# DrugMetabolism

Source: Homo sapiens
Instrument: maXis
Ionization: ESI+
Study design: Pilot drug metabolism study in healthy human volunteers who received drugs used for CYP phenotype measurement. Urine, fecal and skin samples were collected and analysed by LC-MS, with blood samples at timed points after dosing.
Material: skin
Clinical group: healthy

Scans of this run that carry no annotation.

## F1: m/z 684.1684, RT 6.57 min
# MZ  rel_int
108.0826  269
117.0889  475
175.1295  999
195.1469  431
233.1765  400
337.1082  378
338.1069  450
365.1382  612
366.1368  412
367.1380  453

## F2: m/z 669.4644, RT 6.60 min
# MZ  rel_int
109.1015  79
117.0865  95
137.1029  79
185.1378  81
215.1426  77
233.1743  125
355.1141  85
666.5195  139
667.5452  139
669.4649  999

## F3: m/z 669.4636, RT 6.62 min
# MZ  rel_int
108.0800  62
117.0815  117
185.1136  66
186.1347  55
233.1644  71
371.2386  57
423.3571  65
667.4854  86
667.5602  79
669.4655  999

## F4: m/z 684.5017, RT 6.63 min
# MZ  rel_int
108.0796  476
115.0698  250
117.0871  999
166.1253  253
175.1298  859
233.1726  414
262.1980  186
307.2651  234
365.1377  386
367.1422  481

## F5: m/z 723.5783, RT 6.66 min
# MZ  rel_int
153.0216  55
327.0786  113
495.2704  60
551.3314  92
607.3860  76
663.4448  177
664.4554  171
685.4610  66
721.5584  177
723.5742  999

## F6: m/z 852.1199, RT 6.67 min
# MZ  rel_int
108.0828  474
117.0869  829
137.1056  298
157.1192  310
175.1301  819
204.1531  437
233.1756  999
262.1946  644
320.2350  286
349.2622  298

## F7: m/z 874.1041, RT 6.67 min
# MZ  rel_int
117.0873  95
166.1255  78
186.1204  78
233.1706  84
870.6157  109
871.1194  115
871.6345  78
872.1276  83
872.5906  190
874.1023  999

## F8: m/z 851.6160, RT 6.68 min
# MZ  rel_int
108.0816  296
115.0719  503
117.0876  999
137.1023  468
159.1336  365
166.1250  432
175.1295  915
233.1740  846
262.1939  647
291.2166  451

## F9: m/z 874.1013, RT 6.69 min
# MZ  rel_int
81.0267  47
101.0922  65
270.7094  50
302.2016  56
680.4623  49
871.1229  131
871.6107  85
872.1270  107
872.5979  266
874.1043  999

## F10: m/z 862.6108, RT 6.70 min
# MZ  rel_int
117.0871  870
157.0995  425
175.1300  783
186.1199  539
215.1433  717
233.1729  565
244.1647  884
273.1852  999
302.2119  480
859.0682  714

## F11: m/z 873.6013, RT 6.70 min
# MZ  rel_int
117.0860  51
175.1294  26
215.1487  44
244.1666  30
273.1866  37
302.2031  37
621.4254  29
871.1179  91
871.6261  130
873.6016  999

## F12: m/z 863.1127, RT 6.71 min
# MZ  rel_int
117.0861  999
175.1306  506
186.1207  715
215.1438  417
244.1651  879
273.1848  909
302.2073  414
447.2881  358
505.3416  417
621.4201  373

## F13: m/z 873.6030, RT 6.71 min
# MZ  rel_int
186.1248  26
215.1324  32
273.1861  35
563.3890  35
621.4055  29
679.4661  41
862.6051  29
871.1212  117
871.6271  84
873.6023  999

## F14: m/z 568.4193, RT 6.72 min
# MZ  rel_int
99.0768  277
108.0810  999
115.0711  235
117.0861  833
137.1059  158
175.1311  380
233.1740  200
411.3665  206
485.4044  158
566.5803  158

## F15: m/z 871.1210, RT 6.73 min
# MZ  rel_int
102.0980  781
157.1256  578
159.1364  547
175.1316  952
244.1682  874
331.7309  999
563.3835  547
621.4171  999
630.9495  578
737.5012  921

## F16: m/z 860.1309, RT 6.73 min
# MZ  rel_int
99.0747  626
101.0905  667
117.0856  949
175.1295  871
186.1240  885
215.1409  684
244.1656  766
273.1850  999
331.2243  976
447.2925  757

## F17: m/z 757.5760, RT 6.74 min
# MZ  rel_int
117.0859  78
137.1013  67
157.1250  63
175.1271  74
337.1001  55
409.2641  52
410.2728  48
438.2852  55
525.3605  66
757.5784  999

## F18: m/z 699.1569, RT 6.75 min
# MZ  rel_int
108.0818  356
233.1721  295
247.8287  999
286.8585  299
409.2718  487
438.7876  270
448.3041  307
505.3341  266
525.3532  307
697.5585  274

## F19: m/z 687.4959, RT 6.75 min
# MZ  rel_int
81.0254  193
87.0380  223
101.0908  188
108.0813  620
117.0863  999
137.1027  458
166.1254  332
175.1305  829
233.1748  417
291.2166  292

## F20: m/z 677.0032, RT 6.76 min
# MZ  rel_int
115.1065  47
117.0842  34
173.1486  39
175.1307  31
233.1703  26
307.2635  27
337.1047  594
338.1042  76
365.1355  999
366.1410  163

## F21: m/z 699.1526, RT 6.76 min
# MZ  rel_int
99.0747  594
117.0872  999
175.1301  531
186.1252  468
409.2647  608
447.2899  552
496.8333  545
554.3674  454
612.4165  664
697.5567  531

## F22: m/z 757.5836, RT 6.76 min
# MZ  rel_int
175.1308  74
286.8565  65
445.2287  64
447.2989  65
467.3020  81
496.8294  83
582.3839  74
583.4081  98
679.4691  65
757.5795  999

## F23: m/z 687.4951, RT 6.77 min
# MZ  rel_int
87.0367  232
99.0763  359
108.0817  513
115.0716  367
117.0873  999
137.1012  353
175.1292  681
227.2005  265
233.1737  649
291.2144  226

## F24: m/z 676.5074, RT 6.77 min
# MZ  rel_int
99.0760  25
115.1065  23
174.1483  19
175.1285  38
233.1740  39
337.1053  483
338.1107  55
365.1366  999
366.1374  171
367.1373  22

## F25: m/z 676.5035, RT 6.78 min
# MZ  rel_int
117.0856  64
118.0907  31
173.1527  21
175.1319  30
235.1552  20
337.1033  495
338.1065  58
349.2624  21
365.1369  999
366.1370  158

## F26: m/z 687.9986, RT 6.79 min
# MZ  rel_int
87.0409  201
99.0748  520
108.0824  890
115.0714  275
117.0873  999
137.1009  256
157.1184  235
166.1243  291
175.1306  768
233.1772  311

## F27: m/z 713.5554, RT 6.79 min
# MZ  rel_int
99.0808  40
115.0720  45
117.0883  83
137.1057  54
175.1312  54
195.1493  69
337.1052  44
679.4543  47
710.8096  55
713.5540  999

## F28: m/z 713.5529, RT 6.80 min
# MZ  rel_int
99.0759  47
117.0876  62
157.1191  75
175.1367  57
234.1881  40
273.1927  58
710.1313  40
711.4282  43
711.5860  67
713.5527  999

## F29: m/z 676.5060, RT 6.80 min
# MZ  rel_int
101.0937  53
108.0813  28
115.1086  45
117.0854  107
173.1497  41
337.1064  417
338.1059  61
349.2652  28
365.1349  999
366.1424  112

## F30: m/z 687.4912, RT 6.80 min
# MZ  rel_int
87.0367  339
108.0836  528
115.0718  397
117.0865  772
137.1035  502
166.1263  325
173.1510  289
175.1315  999
227.1978  246
233.1727  478

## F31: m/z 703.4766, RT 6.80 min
# MZ  rel_int
108.0789  120
117.0896  187
157.1201  137
175.1309  260
227.1934  104
365.1346  999
366.1375  125
447.2973  111
505.3455  125
699.9974  168

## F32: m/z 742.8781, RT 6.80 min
# MZ  rel_int
87.0358  134
108.0818  492
115.0702  259
117.0878  865
118.0922  118
137.1045  210
175.1315  999
195.1476  158
233.1735  490
291.2148  139

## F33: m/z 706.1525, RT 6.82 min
# MZ  rel_int
117.0878  108
175.1347  124
195.1467  84
227.2014  131
233.1730  58
283.2628  83
349.2531  54
365.1356  999
366.1387  227
706.1497  310

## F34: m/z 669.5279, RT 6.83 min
# MZ  rel_int
109.1020  46
261.1437  56
345.2345  51
373.1895  58
387.2490  56
407.3877  51
498.3895  50
666.5578  53
667.4485  51
669.5262  999

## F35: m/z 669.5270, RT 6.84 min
# MZ  rel_int
151.1092  30
157.1087  25
299.0094  24
323.2639  35
375.0656  30
408.2597  25
633.4269  24
666.4705  31
667.3678  27
669.5283  999

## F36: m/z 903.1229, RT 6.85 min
# MZ  rel_int
101.0926  84
155.0671  69
186.1154  71
607.0244  73
899.6323  113
900.1320  130
900.1713  163
900.6749  92
901.6067  371
903.1171  999

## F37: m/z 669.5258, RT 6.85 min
# MZ  rel_int
83.0790  24
233.1533  50
323.2625  36
365.1376  34
455.0426  25
582.0460  25
667.4075  24
667.5470  27
667.5880  27
669.5275  999

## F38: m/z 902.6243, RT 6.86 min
# MZ  rel_int
115.0701  77
159.1341  98
186.1240  198
233.1733  108
898.2900  85
899.6349  137
900.1490  83
900.6489  157
900.6842  133
902.6191  999

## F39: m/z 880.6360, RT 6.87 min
# MZ  rel_int
99.0763  260
101.0914  288
117.0866  554
137.1037  321
157.1201  378
175.1309  873
195.1468  319
233.1736  999
262.1996  435
291.2120  317

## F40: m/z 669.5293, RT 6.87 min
# MZ  rel_int
85.0997  27
99.0755  64
358.8779  28
387.2526  36
411.2603  27
456.2509  29
658.5897  32
667.4755  43
667.5153  42
669.5271  999

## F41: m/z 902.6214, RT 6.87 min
# MZ  rel_int
157.0998  95
273.1838  83
447.2900  100
495.2920  66
621.4159  66
899.6733  72
900.1486  97
900.2794  72
900.6385  107
902.6276  999

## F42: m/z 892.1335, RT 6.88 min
# MZ  rel_int
117.0869  999
175.1297  759
186.1210  460
215.1417  460
233.1749  873
244.1666  873
273.1853  824
302.2068  626
737.4984  506
853.5833  470

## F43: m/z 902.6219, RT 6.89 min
# MZ  rel_int
115.0698  39
117.0865  56
244.1631  64
283.2646  53
389.2528  64
892.1152  38
899.6254  36
900.1454  125
900.6483  196
902.6172  999

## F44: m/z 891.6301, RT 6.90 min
# MZ  rel_int
117.0843  583
175.1296  493
186.1223  573
215.1461  470
233.1743  444
244.1651  625
273.1856  596
302.2086  999
331.2297  475
737.4975  651

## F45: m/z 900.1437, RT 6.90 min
# MZ  rel_int
81.0237  313
117.0875  258
157.1239  288
215.1398  273
233.1683  264
621.4267  303
679.4616  333
737.4965  378
795.5339  348
900.1406  999

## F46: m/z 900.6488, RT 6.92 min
# MZ  rel_int
100.0789  284
117.0857  284
157.1398  266
175.1308  442
215.1410  254
505.3393  369
506.3604  278
563.3676  284
853.5841  345
900.6501  999

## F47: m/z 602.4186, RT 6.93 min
# MZ  rel_int
99.0758  218
117.0875  111
161.0806  109
186.1210  175
194.1058  147
227.1988  999
247.1634  124
251.0649  139
315.3003  109
503.3181  109

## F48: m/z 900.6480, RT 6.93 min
# MZ  rel_int
99.0771  368
186.1220  447
273.1841  336
505.3323  500
563.3816  326
621.4048  300
679.4622  242
853.5878  252
898.6684  221
900.6415  999

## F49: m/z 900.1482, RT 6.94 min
# MZ  rel_int
163.1555  364
214.1347  349
371.2440  380
372.2310  318
563.3796  511
621.4169  418
679.4633  573
730.5063  372
897.6642  511
900.1462  999

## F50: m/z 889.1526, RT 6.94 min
# MZ  rel_int
117.0874  840
175.1302  537
186.1206  999
215.1450  740
233.1748  380
244.1661  723
273.1850  476
302.2105  454
563.3751  632
679.4670  404

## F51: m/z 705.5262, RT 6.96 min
# MZ  rel_int
108.0813  61
115.1077  119
117.0868  126
137.1021  99
157.1196  77
166.1237  130
175.1304  207
350.2689  59
365.1368  999
366.1401  115

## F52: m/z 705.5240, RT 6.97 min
# MZ  rel_int
99.0764  100
101.0909  97
115.1053  191
117.0875  267
137.1005  94
166.1302  98
175.1320  341
233.1800  82
365.1358  999
366.1413  364

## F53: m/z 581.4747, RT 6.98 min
# MZ  rel_int
97.0960  83
169.1215  69
245.2275  67
263.2353  117
281.2467  124
290.8212  62
563.5216  99
578.4802  69
578.6447  103
581.4773  999

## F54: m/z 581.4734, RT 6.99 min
# MZ  rel_int
157.0686  45
194.1689  46
263.2406  60
265.1404  52
281.2531  61
299.2569  60
309.2462  50
558.0257  71
578.6475  74
581.4753  999

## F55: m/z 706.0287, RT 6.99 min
# MZ  rel_int
101.0913  74
115.0701  75
117.0858  58
175.1316  264
213.7833  54
233.1709  130
291.2129  50
349.2511  71
365.1370  999
366.1389  160

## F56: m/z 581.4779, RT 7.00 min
# MZ  rel_int
123.0519  44
175.0871  79
215.9796  44
261.9798  49
337.1030  86
371.0026  60
379.3560  57
578.6524  151
579.6697  101
581.4747  999

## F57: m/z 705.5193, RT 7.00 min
# MZ  rel_int
87.0389  65
108.0834  102
115.0710  77
117.0871  231
137.1034  88
175.1302  162
233.1740  77
291.2148  65
365.1358  999
366.1380  253

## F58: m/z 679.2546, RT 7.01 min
# MZ  rel_int
137.1066  18
157.1235  19
307.0700  13
337.1047  365
338.1088  73
365.1357  999
366.1411  232
367.1441  40
661.5573  14
676.6119  16

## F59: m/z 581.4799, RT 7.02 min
# MZ  rel_int
248.1758  89
262.2556  62
337.1022  69
412.3608  94
524.4848  59
525.3430  98
561.5009  59
578.6544  119
579.5054  92
581.4769  999

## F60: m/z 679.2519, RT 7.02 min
# MZ  rel_int
337.1020  546
338.1048  105
339.1204  20
365.1354  999
366.1412  194
367.1344  34
541.4613  17
661.6774  17
676.5786  20
677.5375  21

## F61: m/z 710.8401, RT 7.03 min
# MZ  rel_int
101.0903  78
117.0909  84
137.1044  59
186.1228  80
365.1358  999
366.1346  289
505.3444  66
707.1509  76
707.5804  207
708.5893  122

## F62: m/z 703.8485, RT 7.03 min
# MZ  rel_int
99.0732  108
108.0839  104
117.0861  81
166.1263  66
175.1274  113
233.1770  94
365.1365  999
366.1387  102
395.3750  67
701.5797  67

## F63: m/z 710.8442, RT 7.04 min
# MZ  rel_int
108.0810  62
115.0694  80
117.0864  129
166.1298  64
262.1950  75
365.1359  999
366.1370  192
627.6874  57
707.5771  299
708.5793  109

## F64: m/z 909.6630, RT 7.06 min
# MZ  rel_int
101.0885  242
115.0703  450
117.0854  359
157.1232  460
166.1218  304
175.1301  617
233.1736  999
262.2074  248
291.2146  509
358.2583  225

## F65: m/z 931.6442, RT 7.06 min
# MZ  rel_int
115.0718  72
175.1332  72
269.9839  75
298.8821  75
382.2853  78
390.2497  88
795.5394  75
929.1615  190
929.6884  96
931.6400  999

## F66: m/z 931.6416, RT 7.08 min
# MZ  rel_int
81.0634  42
305.8858  52
361.7526  41
372.0999  48
544.3971  46
679.4745  44
704.6361  50
766.9921  45
929.6690  136
931.6409  999

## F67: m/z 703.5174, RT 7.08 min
# MZ  rel_int
99.0775  97
108.0807  269
116.0755  110
117.0872  416
137.1007  100
175.1280  178
176.1277  84
233.1726  297
365.1340  999
366.1371  156

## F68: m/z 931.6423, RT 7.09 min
# MZ  rel_int
87.0374  88
186.1167  53
273.1888  74
679.4637  69
853.5964  51
928.1553  50
928.6516  60
929.1679  114
929.6681  164
931.6397  999

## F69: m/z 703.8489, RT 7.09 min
# MZ  rel_int
87.0382  114
99.0766  114
117.0872  384
137.0998  201
166.1267  199
204.1565  127
289.2053  111
291.2159  150
365.1375  999
366.1416  214

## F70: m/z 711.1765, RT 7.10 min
# MZ  rel_int
117.0840  328
137.1013  205
166.1266  216
175.1437  112
233.1797  159
291.2204  119
365.1352  999
366.1394  398
707.5867  214
708.5781  146

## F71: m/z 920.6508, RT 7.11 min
# MZ  rel_int
101.0919  603
175.1322  999
186.1215  603
233.1728  471
244.1659  732
273.1864  615
302.2052  620
331.2296  699
360.2519  505
679.4583  505

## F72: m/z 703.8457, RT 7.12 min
# MZ  rel_int
101.0956  111
108.0809  239
115.0710  124
117.0872  498
137.1031  137
166.1240  159
175.1320  428
195.1472  116
233.1741  143
365.1353  999

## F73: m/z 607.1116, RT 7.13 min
# MZ  rel_int
99.0756  303
101.0933  121
108.0800  519
115.0699  222
117.0857  999
137.1013  190
175.1302  730
233.1734  415
267.1555  133
291.2153  176

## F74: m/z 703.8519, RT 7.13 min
# MZ  rel_int
87.0361  79
108.0796  180
117.0871  206
137.1017  110
175.1321  281
195.1408  79
204.1526  78
349.2602  99
365.1361  999
366.1409  173

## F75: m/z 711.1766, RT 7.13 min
# MZ  rel_int
108.0788  280
117.0860  456
175.1336  266
195.1467  260
224.1678  273
233.1720  450
365.1352  999
366.1362  673
447.2770  253
707.5787  376

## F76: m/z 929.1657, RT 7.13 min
# MZ  rel_int
115.0701  465
206.1372  602
215.1462  534
331.2399  591
505.3332  772
505.3629  556
563.3710  522
737.5106  625
853.5927  693
929.1573  999

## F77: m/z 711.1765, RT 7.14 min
# MZ  rel_int
115.0688  211
117.0848  449
137.1018  238
157.1213  209
175.1321  332
233.1708  282
365.1398  999
366.1371  409
367.1433  209
708.5818  231

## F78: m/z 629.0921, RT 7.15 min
# MZ  rel_int
115.0712  187
117.0874  178
175.1301  151
194.1037  196
204.1524  145
232.1127  260
279.2358  133
380.2445  253
563.3750  187
629.0953  999

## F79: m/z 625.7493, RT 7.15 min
# MZ  rel_int
393.9727  26
455.9847  19
475.9933  22
477.9886  30
540.0072  67
541.0072  22
558.0174  27
622.0294  999
623.0322  657
624.0339  111

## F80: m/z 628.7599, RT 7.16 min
# MZ  rel_int
99.0750  169
137.0994  202
175.1291  224
194.1121  158
232.1113  206
290.8425  283
291.2165  217
313.2022  191
597.3059  162
628.7590  999

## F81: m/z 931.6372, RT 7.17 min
# MZ  rel_int
117.0854  49
157.1044  38
175.1295  84
448.3086  38
737.5114  41
738.5048  39
800.5844  39
929.1812  94
929.6719  117
931.6422  999

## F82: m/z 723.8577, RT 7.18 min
# MZ  rel_int
117.0856  527
175.1272  442
213.1104  239
290.1543  323
389.7740  259
545.8708  263
551.3328  522
607.3918  378
663.4528  999
664.4553  591

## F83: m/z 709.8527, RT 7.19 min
# MZ  rel_int
99.0772  111
108.0818  119
137.1035  137
157.1192  124
166.1277  130
175.1302  160
233.1737  126
365.1359  999
366.1399  328
707.5661  135

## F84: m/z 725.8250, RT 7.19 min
# MZ  rel_int
99.0766  185
115.0672  173
157.1192  292
175.1327  217
215.1376  202
438.2969  228
607.3922  240
663.4564  424
664.4535  263
725.8279  999

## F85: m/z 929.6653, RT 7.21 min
# MZ  rel_int
175.1314  884
215.1378  489
233.1920  395
409.2629  374
563.3641  395
621.4243  468
795.5312  374
814.5326  364
926.6921  406
929.6700  999

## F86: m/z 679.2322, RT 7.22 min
# MZ  rel_int
117.0849  15
255.2282  15
336.2518  13
337.1054  473
338.1031  53
365.1360  999
366.1393  212
367.1449  34
367.2075  13
368.1438  14

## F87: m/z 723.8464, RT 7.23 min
# MZ  rel_int
99.0759  999
175.1292  913
233.1708  856
290.1506  742
551.2822  504
607.3950  599
663.4611  894
664.4559  609
721.5756  533
723.8543  752

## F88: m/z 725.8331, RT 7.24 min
# MZ  rel_int
117.0866  373
166.1243  193
175.1332  360
233.1711  221
291.2103  218
495.2703  256
663.4547  307
664.4510  300
723.8389  193
725.8292  999

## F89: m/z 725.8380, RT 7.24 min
# MZ  rel_int
117.0869  339
137.1011  121
175.1308  251
233.1763  142
244.1600  118
551.3309  179
663.4543  280
664.4431  144
685.4315  123
725.8339  999

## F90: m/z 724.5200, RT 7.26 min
# MZ  rel_int
175.1313  999
232.1124  539
244.1629  679
261.1339  709
319.1772  599
551.3330  709
607.3923  829
618.4092  639
663.4504  979
664.4642  559

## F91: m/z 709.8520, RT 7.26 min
# MZ  rel_int
99.0750  104
101.0903  130
108.0818  100
117.0868  155
137.1051  108
166.1250  154
175.1292  231
215.1454  171
365.1358  999
366.1412  323

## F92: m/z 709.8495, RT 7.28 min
# MZ  rel_int
108.0817  336
117.0867  151
137.1056  113
166.1258  122
175.1323  112
195.1495  95
215.1469  107
233.1710  98
365.1355  999
366.1409  167

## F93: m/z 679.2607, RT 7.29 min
# MZ  rel_int
325.8236  16
326.2375  17
329.8264  18
335.6927  17
337.1067  490
338.1022  70
365.1367  999
366.1433  216
366.2628  22
367.1393  70

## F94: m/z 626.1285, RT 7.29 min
# MZ  rel_int
233.1757  14
289.9369  12
476.9943  13
540.0035  23
541.0096  27
558.0096  13
559.0162  17
622.0308  120
623.0321  999
624.0320  171

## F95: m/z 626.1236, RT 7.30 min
# MZ  rel_int
108.0802  17
175.1344  11
233.1748  13
478.9970  12
540.0034  28
541.0045  42
559.0243  16
622.0297  113
623.0318  999
624.0336  209

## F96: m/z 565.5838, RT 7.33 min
# MZ  rel_int
281.2945  156
282.2789  999
283.2822  314
299.3004  189
300.3076  89
309.3264  223
310.3111  859
311.2805  47
311.3151  389
327.3398  185

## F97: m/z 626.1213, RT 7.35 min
# MZ  rel_int
175.1306  41
233.1689  35
245.9369  40
247.9339  37
477.9915  40
478.9835  32
541.0086  84
622.0317  127
623.0316  999
624.0353  178

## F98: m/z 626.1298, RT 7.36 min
# MZ  rel_int
117.0869  62
175.1304  35
245.9357  34
289.9454  28
331.9579  30
541.0107  82
559.0201  43
622.0300  151
623.0320  999
624.0356  177

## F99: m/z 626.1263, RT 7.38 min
# MZ  rel_int
117.0873  68
175.1283  43
245.9314  51
246.9192  38
289.9409  39
331.9535  48
541.0101  100
622.0301  161
623.0309  999
624.0296  186

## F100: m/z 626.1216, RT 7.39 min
# MZ  rel_int
115.0729  28
117.0860  88
137.1035  34
175.1310  69
233.1719  61
245.9358  29
541.0085  50
622.0271  144
623.0318  999
624.0331  171

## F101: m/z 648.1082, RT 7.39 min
# MZ  rel_int
101.0903  24
108.0817  25
117.0857  20
157.1227  16
175.1268  17
337.1044  999
337.3209  17
338.1093  148
644.5856  15
648.1081  282

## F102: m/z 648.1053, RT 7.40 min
# MZ  rel_int
99.0807  18
213.1236  15
247.0511  23
287.2079  15
337.1039  999
338.1068  100
339.1051  16
409.2659  15
429.2848  15
648.1097  191

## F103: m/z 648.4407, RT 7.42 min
# MZ  rel_int
99.0781  16
117.0837  14
157.1198  15
194.1045  13
233.1744  18
247.8303  15
337.1046  999
338.1093  103
621.3979  20
648.4421  232

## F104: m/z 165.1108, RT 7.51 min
# MZ  rel_int
83.0531  230
84.9546  87
118.9590  32
120.0761  30
124.0800  129
125.0718  34
138.0977  37
147.0881  62
148.0885  221
165.1111  999

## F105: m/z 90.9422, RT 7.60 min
# MZ  rel_int
77.9925  146
78.9944  124
86.9982  999
87.0857  72
87.9974  260
90.9444  63

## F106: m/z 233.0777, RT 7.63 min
# MZ  rel_int
84.9523  97
178.9954  195
190.9590  101
190.9780  136
192.9808  182
208.9332  178
209.0796  101
222.9196  91
226.9538  143
233.0772  999
